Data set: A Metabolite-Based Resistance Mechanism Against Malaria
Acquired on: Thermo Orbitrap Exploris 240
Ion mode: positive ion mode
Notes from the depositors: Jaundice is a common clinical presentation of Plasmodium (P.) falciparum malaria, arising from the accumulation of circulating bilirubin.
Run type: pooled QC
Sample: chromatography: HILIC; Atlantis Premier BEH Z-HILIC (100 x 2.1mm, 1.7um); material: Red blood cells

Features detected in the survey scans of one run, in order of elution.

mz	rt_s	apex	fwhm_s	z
888.5265	947	3.4e5	8	-
894.4671	947	2.7e5	7	-
723.1443	947	2.7e5	17	-
889.0570	947	2.6e5	23	-
846.9958	947	2.5e5	20	-
794.5252	947	2.4e5	20	-
837.2742	947	2.1e5	7	-
721.6210	947	1.7e5	5	-
889.9397	948	5.6e5	18	-
797.9474	948	5.5e5	6	-
757.0008	948	5.4e5	13	-
892.9983	948	4.8e5	11	-
838.2756	948	4.7e5	15	2
721.0488	948	4.4e5	6	-
844.6072	948	4.4e5	7	-
841.9443	948	4.0e5	9	-
846.8855	948	3.9e5	8	-
723.3822	948	3.8e5	9	-
779.7911	948	3.6e5	6	-
886.4084	948	3.2e5	9	-
666.0695	948	3.1e5	9	-
892.3511	948	3.0e5	27	-
896.2898	948	2.9e5	24	-
882.5213	948	2.9e5	9	-
93.4883	948	2.6e5	118	-
794.5758	948	2.6e5	6	-
93.4945	948	2.4e5	65	-
188.1277	948	2.2e5	45	-
758.2004	948	1.9e5	31	-
845.2206	948	1.9e5	11	-
98.9614	948	1.9e5	19	-
837.6639	948	1.9e5	7	-
837.8857	948	1.8e5	7	-
651.1141	948	1.8e5	9	-
98.9548	948	1.4e5	13	-
838.7200	949	6.1e5	5	-
857.4683	949	5.4e5	10	-
838.9974	949	5.1e5	10	2
888.2328	949	4.9e5	8	-
857.3681	949	4.7e5	48	-
885.5777	949	4.1e5	8	-
793.9452	949	4.0e5	14	1
850.2799	949	3.8e5	10	-
843.3303	949	3.8e5	21	-
798.4208	949	3.7e5	10	-
798.6325	949	3.6e5	7	-
170.1172	949	3.6e5	26	-
307.0828	949	3.5e5	7	-
795.0502	949	3.4e5	11	-
798.5263	949	3.4e5	15	-
885.3489	949	3.4e5	12	1
503.3181	949	3.2e5	6	-
805.5289	949	3.1e5	17	-
894.2903	949	3.0e5	9	-
93.4821	949	2.9e5	85	-
896.4674	949	2.9e5	24	-
893.8766	949	2.7e5	31	-
888.9389	949	2.6e5	19	-
98.9744	949	2.5e5	12	-
839.5538	949	2.4e5	28	-
850.1676	949	2.4e5	11	-
847.1113	949	2.3e5	6	-
799.8910	949	2.3e5	8	-
68.2406	949	2.2e5	6	-
714.7248	949	2.1e5	14	-
93.4636	949	2.1e5	71	-
813.0574	949	1.9e5	10	-
308.0906	949	1.6e5	4	-
893.1759	950	6.5e5	5	-
793.9978	950	4.1e5	20	-
779.4264	950	4.0e5	22	-
794.1555	950	4.0e5	8	-
887.2321	950	3.9e5	7	-
841.8881	950	3.8e5	11	-
839.1092	950	3.4e5	8	-
896.5264	950	3.2e5	12	-
858.2816	950	3.1e5	6	-
93.4759	950	3.0e5	73	-
886.5264	950	2.4e5	23	-
98.9679	950	2.3e5	14	-
896.6434	950	2.3e5	15	-
882.6310	950	2.2e5	7	-
98.9810	950	2.1e5	29	-
93.5006	950	1.9e5	73	-
835.3861	950	1.8e5	16	-
93.5068	950	1.3e5	17	-
93.4574	950	1.3e5	36	-
757.6515	951	5.9e5	12	-
842.6656	951	5.0e5	9	2
796.3679	951	5.0e5	16	-
889.5867	951	4.1e5	11	-
723.2392	951	4.0e5	14	-
887.4077	951	4.0e5	16	-
721.4778	951	3.8e5	25	-
893.5288	951	3.5e5	30	-
850.2252	951	3.4e5	10	-
837.4411	951	3.3e5	14	3
843.2753	951	3.1e5	30	-
802.3134	951	2.8e5	19	-
839.3308	951	2.7e5	22	3
754.9991	951	2.7e5	10	-
798.8929	951	2.6e5	22	-
88.5679	951	2.1e5	79	-
836.3868	951	2.1e5	28	-
723.4781	951	1.9e5	7	-
843.1095	951	1.8e5	6	-
670.0760	951	1.6e5	14	-
896.8796	951	1.5e5	7	-
88.5855	951	1.4e5	56	-
759.5517	952	5.6e5	6	-
887.9974	952	4.0e5	6	-
838.2193	952	3.9e5	17	-
894.2308	952	3.9e5	23	-
887.4666	952	3.6e5	16	1
893.4695	952	3.0e5	11	-
799.7898	952	2.8e5	18	-
798.8437	952	2.8e5	7	-
892.4104	952	2.8e5	23	-
802.5763	952	2.5e5	9	-
838.5525	952	2.2e5	11	-
98.9875	952	1.7e5	19	-
669.0781	952	1.2e5	8	-
796.4735	953	4.6e5	5	-
794.6310	953	4.0e5	7	-
888.0562	953	3.7e5	37	-
838.3305	953	3.6e5	6	3
857.1675	953	2.9e5	27	2
887.2903	953	2.7e5	51	-
93.4698	953	2.5e5	65	-
837.3852	953	2.3e5	41	-
896.8225	953	2.3e5	13	-
887.8803	953	2.3e5	43	-
800.4725	953	2.2e5	12	-
759.0992	953	2.1e5	14	-
838.1632	954	5.1e5	19	2
798.9456	954	3.4e5	17	-
887.9380	954	3.2e5	23	-
882.5746	954	2.2e5	7	-
88.5562	954	2.0e5	73	-
892.4690	954	1.9e5	8	-
798.9994	955	5.6e5	7	-
891.2356	955	5.4e5	41	-
800.2609	955	3.6e5	11	-
846.6632	955	3.4e5	17	-
805.6350	955	3.2e5	26	-
889.4676	955	3.2e5	9	-
892.8786	955	3.1e5	24	-
797.6323	955	2.9e5	18	-
794.9984	955	2.6e5	12	-
892.8210	955	2.5e5	10	-
887.5854	955	2.2e5	29	-
759.9970	955	1.9e5	8	-
838.8314	956	5.7e5	20	-
889.7044	956	5.5e5	10	-
721.1440	956	4.9e5	17	-
893.1162	956	4.6e5	34	-
844.3846	956	4.2e5	18	-
846.8301	956	3.2e5	38	-
888.8803	956	3.1e5	7	-
894.4661	956	3.0e5	7	-
838.4426	956	3.0e5	7	-
723.1918	956	2.7e5	14	-
844.7749	956	2.6e5	15	-
858.3935	956	2.3e5	8	-
758.4504	956	2.3e5	8	-
841.8343	957	6.4e5	19	-
721.4305	957	5.2e5	9	-
839.7769	957	3.6e5	23	-
779.3351	957	3.0e5	13	-
800.3133	957	2.9e5	17	-
799.7367	957	2.5e5	14	-
888.8213	957	2.4e5	27	-
886.2891	957	2.1e5	7	-
802.4188	957	2.0e5	7	-
845.9416	957	1.5e5	9	-
882.6316	957	1.2e5	10	-
844.2188	958	3.3e5	21	-
837.2192	958	2.7e5	12	-
760.2472	958	2.6e5	7	-
839.1657	958	2.5e5	25	-
844.8317	958	2.5e5	10	-
795.4195	958	2.2e5	15	-
888.7636	958	1.8e5	10	-
848.9414	958	1.8e5	9	-
896.1107	958	1.4e5	11	-
844.4961	958	4.4e5	44	-
723.2874	958	4.0e5	9	-
796.1053	958	3.9e5	17	-
844.2735	958	3.4e5	8	-
836.3294	958	2.2e5	12	-
793.2102	958	1.9e5	7	-
756.3498	958	1.8e5	22	-
115.1227	958	1.4e5	30	-
846.3303	958	1.0e5	6	-
796.1573	959	5.3e5	26	-
794.5778	959	3.8e5	7	-
888.2913	959	3.5e5	43	-
844.9419	959	3.3e5	4	-
887.1741	959	3.1e5	22	-
794.2084	959	2.9e5	31	-
